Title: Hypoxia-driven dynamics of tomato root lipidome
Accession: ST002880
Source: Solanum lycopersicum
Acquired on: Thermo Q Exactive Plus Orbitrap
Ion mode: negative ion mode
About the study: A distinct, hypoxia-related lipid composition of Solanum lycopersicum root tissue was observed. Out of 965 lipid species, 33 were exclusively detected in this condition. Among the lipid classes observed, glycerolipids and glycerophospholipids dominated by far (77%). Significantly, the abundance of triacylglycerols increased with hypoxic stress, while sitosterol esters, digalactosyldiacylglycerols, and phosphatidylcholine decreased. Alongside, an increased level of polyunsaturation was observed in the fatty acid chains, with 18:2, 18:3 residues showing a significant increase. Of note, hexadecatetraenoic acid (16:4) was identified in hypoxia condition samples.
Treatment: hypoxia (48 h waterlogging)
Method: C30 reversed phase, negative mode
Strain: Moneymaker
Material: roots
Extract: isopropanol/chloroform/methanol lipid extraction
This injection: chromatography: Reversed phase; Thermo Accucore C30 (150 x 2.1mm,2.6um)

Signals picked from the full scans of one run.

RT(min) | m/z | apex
4.33 | 248.960 | 1.5e5
4.33 | 420.146 | 1.3e5
4.33 | 406.145 | 1.1e5
4.33 | 383.259 | 1.1e5
4.33 | 412.112 | 9.9e4
4.33 | 654.359 | 9.6e4
4.33 | 490.128 | 7.1e4
4.33 | 425.148 | 6.4e4
4.33 | 534.123 | 5.2e4
4.36 | 113.023 | 2.3e5
4.36 | 112.981 | 1.3e5
4.36 | 533.321 | 9.4e4
4.36 | 317.233 | 7.0e4
4.38 | 132.899 | 1.1e5
4.38 | 112.998 | 6.4e4
4.41 | 158.081 | 6.0e4
4.46 | 179.891 | 1.3e5
4.46 | 112.946 | 6.3e4
4.46 | 165.836 | 6.2e4
4.46 | 172.829 | 5.9e4
4.49 | 144.916 | 1.2e5
4.52 | 100.925 | 4.3e5
4.52 | 197.807 | 2.6e5
4.52 | 195.810 | 1.8e5
4.52 | 163.896 | 1.3e5
4.52 | 319.817 | 1.2e5
4.52 | 321.814 | 1.2e5
4.52 | 205.839 | 8.5e4
4.52 | 168.835 | 8.3e4
4.52 | 207.836 | 8.0e4
4.52 | 295.867 | 7.7e4
4.52 | 163.839 | 6.6e4
4.52 | 443.824 | 5.8e4
4.54 | 130.928 | 3.4e5
4.57 | 116.924 | 9.0e4
4.57 | 174.925 | 5.5e4
4.60 | 737.397 | 3.7e5
4.60 | 304.899 | 1.9e5
4.60 | 327.127 | 1.5e5
4.60 | 285.244 | 1.0e5
4.60 | 471.380 | 6.8e4
4.60 | 228.905 | 5.8e4
4.62 | 100.925 | 4.4e5
4.62 | 293.870 | 1.8e5
4.62 | 170.832 | 1.1e5
4.62 | 277.875 | 9.7e4
4.62 | 321.814 | 7.2e4
4.65 | 372.125 | 2.7e5
4.65 | 244.849 | 1.2e5
4.65 | 112.980 | 9.3e4
4.65 | 112.981 | 8.5e4
4.65 | 132.927 | 5.6e4
4.65 | 329.846 | 5.5e4
4.68 | 115.915 | 1.3e5
4.68 | 144.917 | 1.1e5
4.70 | 257.909 | 2.3e5
4.70 | 113.023 | 1.6e5
4.70 | 371.886 | 6.4e4
4.70 | 305.897 | 5.5e4
4.73 | 173.925 | 3.7e5
4.73 | 130.928 | 3.4e5
4.73 | 417.876 | 3.2e5
4.73 | 213.918 | 9.6e4
4.76 | 100.925 | 4.3e5
4.76 | 301.904 | 1.1e5
4.76 | 297.244 | 8.2e4
4.76 | 154.973 | 6.6e4
4.78 | 112.998 | 6.8e4
4.81 | 241.913 | 5.4e4
4.84 | 569.365 | 5.4e4
4.86 | 144.928 | 1.0e5
4.86 | 112.981 | 6.9e4
4.92 | 568.362 | 2.3e5
4.92 | 694.431 | 6.0e4
4.94 | 144.916 | 1.2e5
4.94 | 197.856 | 9.4e4
4.94 | 144.978 | 9.2e4
4.97 | 112.980 | 1.2e5
4.97 | 322.798 | 7.1e4
5.02 | 398.140 | 1.4e5
5.02 | 353.143 | 8.7e4
5.02 | 116.887 | 7.5e4
5.05 | 299.776 | 6.3e4
5.05 | 119.931 | 5.8e4
5.07 | 415.881 | 5.4e4
5.13 | 480.310 | 3.0e5
5.13 | 285.244 | 1.2e5
5.15 | 112.998 | 5.6e4
5.15 | 163.921 | 5.5e4
5.21 | 144.928 | 1.2e5
5.21 | 610.950 | 5.2e4
5.23 | 386.140 | 2.4e5
5.26 | 100.924 | 5.1e5
5.29 | 437.206 | 6.6e4
5.29 | 112.998 | 6.0e4
5.29 | 491.784 | 5.4e4
5.34 | 158.908 | 2.0e5
5.34 | 484.955 | 7.3e4
5.34 | 471.333 | 5.9e4
5.34 | 606.378 | 5.8e4
5.37 | 538.133 | 5.0e5
5.37 | 779.407 | 4.4e5
5.37 | 130.928 | 4.1e5
5.37 | 893.384 | 3.0e5
5.37 | 158.980 | 2.8e5
5.37 | 115.923 | 2.0e5
5.37 | 383.259 | 1.7e5
5.37 | 112.946 | 1.2e5
5.37 | 115.039 | 1.1e5
5.37 | 577.091 | 9.8e4
5.37 | 518.915 | 8.1e4
5.37 | 260.916 | 7.9e4
5.37 | 378.168 | 7.1e4
5.37 | 161.976 | 6.7e4
5.37 | 116.969 | 6.6e4
5.37 | 329.902 | 6.2e4
5.37 | 465.009 | 5.9e4
5.37 | 459.116 | 5.3e4
5.37 | 516.918 | 5.2e4
5.37 | 480.960 | 5.1e4
5.39 | 112.945 | 1.5e5
5.39 | 426.161 | 1.4e5
5.39 | 496.973 | 1.3e5
5.39 | 188.887 | 9.5e4
5.39 | 536.139 | 6.8e4
5.39 | 132.872 | 6.1e4
5.42 | 248.960 | 2.4e5
5.42 | 137.891 | 1.3e5
5.42 | 498.970 | 1.2e5
5.42 | 482.957 | 7.6e4
5.42 | 494.976 | 7.4e4
5.42 | 353.249 | 7.1e4
5.45 | 341.143 | 2.7e5
5.45 | 116.931 | 9.6e4
5.45 | 342.207 | 9.6e4
5.45 | 500.967 | 6.5e4
5.45 | 644.181 | 5.4e4
5.47 | 591.261 | 1.1e5
5.47 | 280.898 | 1.0e5
5.47 | 408.161 | 7.8e4
5.47 | 540.135 | 6.9e4
5.47 | 311.169 | 5.2e4
5.50 | 130.928 | 4.6e5
5.50 | 256.906 | 3.9e5
5.50 | 265.144 | 2.4e5
5.50 | 260.899 | 1.9e5
5.50 | 115.916 | 1.6e5
5.50 | 375.275 | 1.6e5
5.50 | 150.001 | 1.5e5
5.50 | 112.980 | 1.4e5
5.50 | 340.860 | 1.3e5
5.50 | 335.856 | 7.5e4
5.50 | 426.302 | 6.0e4
5.50 | 132.915 | 5.7e4
5.50 | 138.889 | 5.3e4
5.52 | 100.925 | 4.9e5
5.52 | 349.242 | 4.9e5
5.52 | 135.894 | 4.2e5
5.52 | 158.967 | 3.4e5
5.52 | 159.038 | 2.9e5
5.52 | 158.909 | 2.8e5
5.52 | 158.969 | 2.7e5
5.52 | 429.195 | 2.1e5
5.52 | 340.236 | 2.0e5
5.52 | 115.879 | 1.7e5
5.52 | 132.899 | 1.7e5
5.52 | 144.959 | 1.6e5
5.52 | 261.914 | 1.5e5
5.52 | 559.473 | 1.3e5
5.52 | 184.889 | 1.1e5
5.52 | 221.878 | 1.1e5
5.52 | 168.835 | 1.1e5
5.52 | 218.877 | 1.0e5
5.52 | 116.886 | 9.5e4
5.52 | 428.187 | 9.3e4
5.52 | 100.945 | 9.3e4
5.52 | 530.934 | 8.9e4
5.52 | 183.897 | 8.5e4
5.52 | 172.830 | 7.6e4
5.52 | 150.888 | 7.5e4
5.52 | 100.929 | 6.9e4
5.52 | 173.868 | 6.7e4
5.52 | 326.888 | 6.0e4
5.52 | 175.865 | 5.7e4
5.52 | 124.990 | 5.3e4
5.52 | 132.973 | 5.2e4
5.55 | 377.164 | 4.2e5
5.55 | 222.878 | 3.5e5
5.55 | 102.931 | 2.3e5
5.55 | 414.127 | 1.9e5
5.55 | 219.878 | 1.8e5
5.55 | 216.879 | 1.6e5
5.55 | 170.832 | 1.6e5
5.55 | 408.335 | 1.3e5
5.55 | 224.880 | 1.2e5
5.55 | 455.113 | 1.2e5
5.55 | 576.092 | 1.1e5
5.55 | 457.114 | 1.1e5
5.55 | 294.950 | 9.7e4
5.55 | 454.114 | 8.7e4
